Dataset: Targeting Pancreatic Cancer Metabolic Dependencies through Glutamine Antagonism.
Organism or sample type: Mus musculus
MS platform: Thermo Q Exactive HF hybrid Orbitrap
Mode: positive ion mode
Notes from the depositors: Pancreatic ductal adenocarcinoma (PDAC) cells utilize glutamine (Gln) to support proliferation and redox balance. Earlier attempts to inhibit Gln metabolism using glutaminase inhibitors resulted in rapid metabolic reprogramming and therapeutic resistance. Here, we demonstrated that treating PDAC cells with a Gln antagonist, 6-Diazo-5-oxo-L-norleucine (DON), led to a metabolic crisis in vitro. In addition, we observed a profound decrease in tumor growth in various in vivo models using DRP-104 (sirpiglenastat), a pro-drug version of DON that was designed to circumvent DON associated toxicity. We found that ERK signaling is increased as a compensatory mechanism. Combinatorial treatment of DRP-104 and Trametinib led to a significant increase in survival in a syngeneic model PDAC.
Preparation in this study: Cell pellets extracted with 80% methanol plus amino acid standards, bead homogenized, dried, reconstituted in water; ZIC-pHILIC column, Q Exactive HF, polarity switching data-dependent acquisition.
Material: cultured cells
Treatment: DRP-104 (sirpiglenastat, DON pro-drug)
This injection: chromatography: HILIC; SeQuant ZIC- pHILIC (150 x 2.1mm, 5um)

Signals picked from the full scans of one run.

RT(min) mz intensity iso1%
0.14 121.924 8.2e4 -
0.14 115.123 7.7e4 -
0.14 78.020 7.3e4 -
0.14 121.946 7.1e4 -
0.14 121.902 6.8e4 -
0.14 78.031 5.8e4 -
0.14 78.042 5.5e4 -
0.16 182.190 3.0e5 -
0.16 179.064 2.8e5 -
0.16 90.056 1.4e5 -
0.16 126.066 1.3e5 -
0.16 97.040 9.6e4 -
0.16 70.066 9.5e4 -
0.16 209.138 9.5e4 -
0.16 142.123 8.9e4 -
0.16 121.925 7.4e4 -
0.16 180.138 6.3e4 -
0.16 150.091 5.7e4 -
0.16 140.107 5.7e4 -
0.16 121.947 5.6e4 -
0.16 223.153 5.5e4 -
0.16 78.044 5.3e4 -
0.16 78.021 5.0e4 -
0.16 78.032 4.3e4 -
0.16 145.097 4.0e4 -
0.16 153.066 4.0e4 -
0.16 73.066 3.9e4 -
0.16 137.046 3.9e4 -
0.18 126.078 2.9e5 -
0.18 175.133 2.8e5 -
0.18 213.160 2.5e5 -
0.18 138.091 2.1e5 -
0.18 180.102 2.0e5 -
0.18 237.169 2.0e5 -
0.18 368.263 1.9e5 -
0.18 159.113 1.4e5 -
0.18 89.060 1.3e5 -
0.18 131.118 1.2e5 -
0.18 152.071 1.1e5 -
0.18 87.045 1.1e5 -
